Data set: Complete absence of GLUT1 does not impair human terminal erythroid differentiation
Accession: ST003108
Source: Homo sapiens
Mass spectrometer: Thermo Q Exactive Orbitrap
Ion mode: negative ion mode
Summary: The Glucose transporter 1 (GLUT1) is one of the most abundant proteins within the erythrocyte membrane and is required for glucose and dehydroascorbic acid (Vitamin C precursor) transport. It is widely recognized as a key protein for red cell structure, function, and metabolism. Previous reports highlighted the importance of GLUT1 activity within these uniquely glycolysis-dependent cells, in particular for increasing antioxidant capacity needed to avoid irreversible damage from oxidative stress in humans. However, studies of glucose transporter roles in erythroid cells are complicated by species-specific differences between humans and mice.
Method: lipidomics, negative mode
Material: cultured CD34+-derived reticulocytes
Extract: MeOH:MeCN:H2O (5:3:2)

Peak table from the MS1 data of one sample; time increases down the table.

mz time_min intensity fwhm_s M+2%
453.3954 4.24 2.0e4 5 -
141.0910 4.24 1.6e4 7 -
414.1586 4.24 3.6e4 53 -
470.2616 4.24 2.4e4 67 -
519.3906 4.24 1.8e4 7 -
193.0863 4.24 1.6e4 6 -
468.2891 4.24 1.6e4 4 -
171.8878 4.25 8.6e4 56 -
373.3146 4.25 2.5e4 35 -
227.0227 4.25 2.3e4 51 -
357.1561 4.25 2.2e4 30 -
537.3832 4.25 1.9e4 5 -
130.9950 4.25 1.9e4 30 -
375.1665 4.25 1.8e4 4 -
490.2535 4.25 1.8e4 4 -
461.3492 4.25 1.8e4 3 -
289.0319 4.25 1.7e4 10 -
355.1768 4.25 1.7e4 5 -
347.1713 4.25 1.4e4 3 -
341.1734 4.26 2.4e4 27 -
283.2285 4.26 2.1e4 29 -
311.2231 4.26 1.7e4 6 -
168.8314 4.26 6.1e4 53 -
819.5949 4.26 3.7e4 15 -
1176.7815 4.26 2.1e4 6 -
691.5199 4.26 1.9e4 10 -
145.8644 4.27 4.7e4 19 -
847.5830 4.27 3.4e4 10 -
367.2618 4.27 3.1e4 50 -
146.8656 4.27 2.4e4 45 -
739.5113 4.27 2.4e4 19 -
722.5140 4.27 2.1e4 2 -
169.8304 4.27 2.0e4 8 -
251.1290 4.27 2.0e4 11 -
263.9500 4.28 1.4e5 62 -
844.6073 4.28 5.7e4 12 -
750.5445 4.28 3.0e4 12 -
742.5392 4.28 2.7e4 10 -
299.0445 4.28 1.5e4 7 -
819.5512 4.29 8.7e4 22 -
425.1854 4.29 3.8e4 61 -
766.5390 4.29 2.9e4 10 -
822.5690 4.29 2.8e4 12 -
794.5459 4.29 2.8e4 13 -
369.3012 4.29 2.6e4 67 -
765.5277 4.29 2.6e4 18 -
257.1759 4.29 2.5e4 75 -
741.5280 4.29 2.2e4 6 -
365.2651 4.30 7.9e4 56 -
748.5293 4.30 4.0e4 8 -
840.5768 4.30 3.4e4 24 -
455.1658 4.30 2.8e4 70 -
128.9979 4.30 2.7e4 56 -
811.5327 4.30 2.7e4 4 -
818.5468 4.30 2.2e4 4 -
401.1820 4.30 2.1e4 28 -
587.3404 4.30 2.1e4 30 -
221.1544 4.30 1.9e4 12 -
310.0038 4.30 1.9e4 36 -
270.2156 4.30 1.8e4 5 -
366.1658 4.30 1.7e4 3 -
136.8905 4.31 1.2e5 13 -
842.5924 4.31 5.4e4 17 -
374.0544 4.31 4.1e4 64 -
443.2425 4.31 4.1e4 60 -
280.0243 4.31 3.4e4 17 -
221.9708 4.31 3.2e4 54 -
845.5664 4.31 3.0e4 20 -
1175.7781 4.31 2.8e4 15 -
366.2212 4.31 2.5e4 57 -
762.5096 4.31 2.2e4 15 -
271.1555 4.31 1.8e4 23 -
253.1447 4.31 1.8e4 33 -
227.9896 4.31 1.6e4 6 -
167.8335 4.31 1.7e5 61 -
193.8535 4.31 1.2e5 70 -
187.8840 4.31 6.6e4 56 -
200.8583 4.31 6.1e4 5 -
391.3165 4.31 4.2e4 53 -
258.9008 4.31 4.2e4 5 -
135.8937 4.31 3.9e4 11 -
216.9337 4.31 2.6e4 6 -
347.0355 4.31 2.4e4 9 -
294.7087 4.31 2.4e4 44 -
197.0814 4.31 2.2e4 30 -
292.7122 4.31 2.1e4 16 -
650.1397 4.31 2.0e4 15 -
185.9105 4.31 2.0e4 4 -
473.2394 4.31 1.7e4 12 -
190.8790 4.31 1.6e4 5 -
166.8345 4.32 1.5e5 56 -
161.9127 4.32 1.0e5 74 -
143.8674 4.32 8.7e4 70 -
160.9729 4.32 6.4e4 13 -
213.9259 4.32 6.1e4 79 -
189.8811 4.32 3.9e4 41 -
195.8506 4.33 2.7e4 65 -
236.1052 4.33 2.1e4 5 -
249.8168 4.33 1.8e4 4 -
269.1034 4.33 1.7e4 17 -
145.8644 4.34 4.8e4 12 -
144.8685 4.34 2.5e4 45 -
353.1995 4.34 1.7e4 2 -
296.7055 4.34 1.4e4 3 -
447.1346 4.35 3.6e4 64 -
234.1579 4.35 2.0e4 22 -
193.0863 4.35 1.9e4 18 -
179.0704 4.35 1.8e4 21 -
229.1807 4.35 1.5e4 5 -
291.1604 4.36 1.9e4 23 -
412.1616 4.36 9.7e4 62 -
329.1609 4.36 5.1e4 94 -
285.1345 4.36 2.6e4 66 -
761.5591 4.36 2.1e4 19 -
254.0421 4.36 1.5e4 5 -
403.0004 4.37 3.0e4 35 -
454.2081 4.37 2.8e4 58 -
320.9973 4.37 2.6e4 32 -
381.3378 4.37 2.6e4 54 -
281.1248 4.37 2.6e4 55 -
375.1664 4.37 2.0e4 3 -
876.1471 4.37 2.0e4 4 -
297.1709 4.37 1.7e4 11 -
455.2029 4.38 2.9e4 63 -
567.0066 4.38 2.7e4 32 -
194.8529 4.38 2.4e4 70 -
231.1236 4.38 2.0e4 33 -
345.1559 4.38 3.6e4 67 -
413.2184 4.38 1.7e4 10 -
267.1603 4.38 1.6e4 3 -
169.8303 4.39 1.7e4 7 -
383.3169 4.39 1.4e4 4 -
301.1300 4.40 2.9e4 60 -
445.2427 4.40 2.3e4 58 -
269.1396 4.40 2.2e4 24 -
467.1235 4.40 2.1e4 12 -
594.1236 4.40 1.9e4 3 -
369.1920 4.40 1.8e4 12 -
306.1350 4.40 1.6e4 6 -
227.1076 4.41 4.8e4 76 -
341.1968 4.41 2.5e4 60 -
445.2086 4.41 2.0e4 15 -
773.6341 4.41 1.5e4 4 -
501.2056 4.41 7.6e4 61 -
239.0960 4.41 4.8e4 47 -
225.1493 4.41 1.9e4 30 -
695.3003 4.41 1.7e4 3 -
371.0661 4.42 1.6e4 3 -
325.3114 4.42 1.5e4 3 -
285.0982 4.42 1.4e4 6 -
393.9445 4.43 2.2e4 18 -
255.1602 4.43 2.2e4 30 -
227.9896 4.43 1.9e4 10 -
317.1970 4.43 1.8e4 8 -
606.4486 4.43 1.6e4 4 -
200.9042 4.43 5.7e4 63 -
312.1725 4.43 3.2e4 66 -
371.1716 4.43 2.4e4 59 -
259.1552 4.43 2.4e4 76 -
341.2333 4.43 2.1e4 55 -
150.0009 4.43 1.8e4 25 -
537.3835 4.43 1.7e4 6 -
330.2919 4.43 1.5e4 2 -
169.1225 4.43 1.5e4 3 -
211.1084 4.43 1.4e4 7 -
357.2286 4.43 1.4e4 2 -
744.1400 4.43 1.3e4 3 -
479.2557 4.44 2.3e4 41 -
490.2529 4.44 2.0e4 3 -
311.2230 4.44 1.8e4 20 -
471.2611 4.44 1.6e4 3 -
248.8177 4.44 1.5e4 3 -
245.1394 4.45 2.4e4 72 -
371.2077 4.45 2.2e4 56 -
362.0449 4.45 2.1e4 22 -
397.3325 4.45 2.1e4 68 -
786.6730 4.45 1.8e4 5 -
582.9807 4.45 1.4e4 6 -
477.2137 4.46 6.9e4 75 -
301.1661 4.46 2.5e4 75 -
403.1978 4.46 2.4e4 58 -
343.1403 4.46 2.3e4 64 -
241.1081 4.47 5.0e4 88 -
418.1957 4.47 3.6e4 75 -
315.1814 4.47 3.0e4 80 -
144.1100 4.47 1.6e4 10 -
130.9950 4.47 1.3e4 4 -
265.1482 4.48 1.1e5 69 -
206.9741 4.48 5.9e4 71 -
227.0923 4.48 3.0e4 76 -
271.1917 4.48 2.6e4 62 -
331.1765 4.48 2.4e4 62 -
327.2544 4.48 2.3e4 64 -
429.2132 4.48 2.1e4 58 -
341.2699 4.48 1.8e4 10 -
289.9921 4.48 1.6e4 4 -
507.4784 4.48 1.3e4 3 -
375.1815 4.49 7.8e4 78 -
326.1880 4.49 3.4e4 66 -
387.2029 4.49 3.0e4 72 -
283.1918 4.49 2.6e4 71 -
454.1722 4.49 2.4e4 61 -
169.0498 4.49 1.5e4 11 -
255.1241 4.49 2.8e4 73 -
415.1979 4.49 2.4e4 61 -
401.0733 4.49 1.6e4 3 -
413.1550 4.50 1.3e5 63 -
339.2002 4.50 8.9e4 68 -
137.0266 4.50 4.5e4 69 -
191.1071 4.50 2.0e4 18 -
183.1383 4.50 1.8e4 13 -
211.1699 4.50 1.6e4 5 -
155.1068 4.50 1.5e4 10 -
329.1245 4.50 1.4e4 5 -
267.1604 4.50 1.4e4 4 -
289.1294 4.51 2.4e4 61 -
534.3548 4.51 1.9e4 2 -
425.3642 4.51 1.8e4 8 -
266.1516 4.51 1.8e4 19 -
375.2019 4.51 1.7e4 11 -
478.2531 4.51 1.2e5 71 -
229.1443 4.51 3.8e4 81 -
343.1772 4.51 2.3e4 64 -
327.1813 4.51 2.2e4 45 -
465.1266 4.51 1.7e4 17 -
141.0910 4.51 1.4e4 4 -
453.1690 4.52 8.4e4 68 -
331.1403 4.52 3.2e4 62 -
283.1191 4.52 2.1e4 30 -
429.2492 4.52 1.3e4 8 -
391.2862 4.53 4.2e4 75 -
249.1494 4.53 1.3e4 5 -
343.2126 4.53 2.0e4 29 -
299.1139 4.53 1.8e4 30 -
594.1232 4.53 1.5e4 4 -
459.2604 4.53 1.4e4 4 -
289.0317 4.54 2.1e4 20 -
459.2246 4.54 1.9e4 11 -
253.1082 4.54 1.8e4 3 -
383.2807 4.54 1.7e4 24 -
167.9385 4.54 1.4e4 5 -
243.8862 4.54 1.4e4 15 -
1160.1700 4.54 1.3e4 5 -
166.9928 4.55 6.5e4 90 -
438.1772 4.55 5.2e4 71 -
145.8644 4.55 4.4e4 5 -
411.3483 4.55 1.9e4 15 -
473.2392 4.55 1.8e4 3 -
205.0903 4.56 2.9e4 64 -
551.0327 4.56 2.6e4 29 -
761.3911 4.56 2.3e4 22 -
313.2387 4.56 2.3e4 73 -
649.0101 4.56 2.1e4 9 -
285.1710 4.56 1.9e4 32 -
413.2186 4.56 1.7e4 4 -
399.2027 4.56 1.5e4 4 -
213.9633 4.56 1.5e4 3 -
383.3171 4.56 1.4e4 6 -
283.1554 4.57 2.5e4 62 -
485.0036 4.57 2.6e4 31 -
376.1852 4.57 2.2e4 28 -
299.2231 4.57 2.0e4 19 -
241.0564 4.57 1.5e4 7 -
389.1824 4.58 2.6e4 65 -
387.1667 4.58 2.1e4 36 -
355.1767 4.58 2.0e4 23 -
786.6737 4.58 1.8e4 4 -
240.0588 4.58 1.7e4 5 -
227.9729 4.58 1.7e4 6 -
325.1661 4.58 1.6e4 15 -
245.1029 4.59 5.8e4 65 -
701.3338 4.59 2.8e4 70 -
431.2291 4.59 2.7e4 59 -
162.9390 4.59 2.5e4 70 -
385.1873 4.59 2.4e4 37 -
287.1503 4.60 2.5e4 58 -
297.2800 4.60 2.2e4 29 -
215.1649 4.60 2.2e4 67 -
423.3848 4.60 1.7e4 11 -
191.1071 4.60 1.5e4 4 -
303.1451 4.60 1.4e4 5 -
417.1921 4.60 1.2e5 78 -
217.1078 4.60 3.4e4 82 -
259.0823 4.60 2.0e4 50 -
269.1034 4.60 1.7e4 7 -
234.1578 4.60 1.6e4 9 -
381.3740 4.60 1.6e4 5 -
341.1610 4.60 1.6e4 4 -
337.0229 4.60 1.5e4 17 -
359.1716 4.61 2.9e4 69 -
719.3443 4.61 2.8e4 66 -
144.1100 4.61 1.6e4 5 -
267.1239 4.61 1.6e4 8 -
319.0560 4.61 1.6e4 10 -
308.0069 4.62 1.8e4 14 -
359.2078 4.62 1.7e4 4 -
373.3146 4.62 1.7e4 8 -
615.2977 4.62 1.7e4 2 -
347.1715 4.62 1.6e4 6 -
330.2919 4.62 1.5e4 6 -
253.1810 4.62 1.5e4 4 -
292.7121 4.62 1.4e4 4 -
275.1504 4.63 2.5e4 70 -
810.5299 4.63 1.9e4 4 -
167.0705 4.63 1.8e4 19 -
241.9729 4.63 1.7e4 9 -
250.8149 4.63 1.6e4 9 -
317.1969 4.64 1.7e4 3 -
361.1870 4.64 1.4e4 2 -
355.2857 4.64 1.8e4 7 -
445.2086 4.64 1.6e4 3 -
265.9471 4.65 5.8e4 58 -
502.2090 4.65 2.6e4 58 -
357.2284 4.65 1.7e4 5 -
237.9745 4.65 1.5e4 7 -
398.1159 4.65 1.5e4 3 -
317.1607 4.66 4.1e4 67 -
257.9473 4.66 3.6e4 37 -
417.2131 4.66 2.7e4 60 -
415.2342 4.66 2.5e4 65 -
421.1872 4.66 1.8e4 21 -
467.1237 4.66 1.6e4 4 -
289.9918 4.66 1.5e4 4 -
271.1554 4.66 2.0e4 21 -
333.1558 4.66 1.9e4 23 -
453.3951 4.66 1.8e4 4 -
369.1922 4.66 1.7e4 15 -
425.3641 4.66 1.6e4 4 -
169.1225 4.66 1.3e4 4 -
1159.1700 4.67 2.5e4 59 -
335.0260 4.67 2.3e4 37 -
375.1665 4.67 2.1e4 4 -
179.0739 4.67 2.0e4 63 -
341.1733 4.67 1.7e4 5 -
229.1806 4.67 1.5e4 2 -
223.9843 4.67 1.5e4 5 -
227.9729 4.67 1.5e4 3 -
459.2605 4.67 1.4e4 2 -
399.2026 4.67 1.4e4 5 -
413.2188 4.67 1.3e4 4 -
199.9013 4.68 2.1e4 23 -
269.1761 4.68 1.9e4 24 -
429.1241 4.68 1.9e4 10 -
195.1021 4.68 1.7e4 7 -
303.1451 4.68 1.6e4 11 -
287.1866 4.68 1.6e4 6 -
169.0497 4.68 1.4e4 3 -
649.0097 4.68 1.4e4 3 -
297.1708 4.68 1.3e4 4 -
218.9217 4.68 3.4e4 41 -
273.0981 4.68 2.8e4 72 -
243.0874 4.68 2.3e4 63 -
176.9595 4.68 1.9e4 15 -
216.9004 4.68 1.4e4 6 -
198.9071 4.70 1.6e5 69 -
145.8644 4.70 4.4e4 8 -
297.1346 4.70 2.2e4 30 -
317.1244 4.70 2.0e4 41 -
245.9836 4.70 2.0e4 27 -
167.9385 4.70 1.9e4 3 -
1157.1699 4.70 1.9e4 15 -
242.9664 4.71 1.3e5 46 74
173.8849 4.71 6.4e4 53 -
147.8597 4.71 3.0e4 58 -
249.8168 4.71 2.4e4 16 -
377.0860 4.71 2.3e4 4 -
248.8177 4.71 1.7e4 7 -
155.9101 4.72 4.7e4 56 -
157.9073 4.72 3.5e4 53 -
179.9547 4.72 2.9e4 34 -
197.9296 4.72 2.5e4 9 -
247.8199 4.72 2.0e4 25 -
154.9328 4.72 1.7e4 2 -
243.8862 4.72 1.7e4 4 -
220.8727 4.72 8.6e4 74 -
195.9326 4.72 6.5e4 7 -
194.9551 4.72 5.6e4 6 -
186.8862 4.72 4.9e4 44 -
188.8830 4.72 4.0e4 7 -
246.8953 4.72 3.8e4 25 -
194.8771 4.72 2.1e4 3 -
220.9203 4.72 2.0e4 9 -
152.9356 4.72 1.9e4 4 -
289.9028 4.72 1.9e4 2 -
243.9122 4.72 1.7e4 2 -
169.8322 4.72 1.5e4 5 -
411.9356 4.72 1.5e4 2 -
129.8695 4.72 1.4e4 2 -
192.9581 4.73 1.7e5 4 -
174.8280 4.73 1.3e5 3 -
192.8557 4.73 1.2e5 74 -
144.8653 4.73 9.1e4 74 -
222.9517 4.73 5.3e4 6 -
341.1092 4.73 5.2e4 5 -
204.9241 4.73 5.1e4 4 -
231.9434 4.73 4.5e4 6 -
434.2186 4.73 4.2e4 10 -
178.9775 4.73 3.8e4 6 -
215.9016 4.73 2.9e4 36 -
211.9190 4.73 2.9e4 3 -
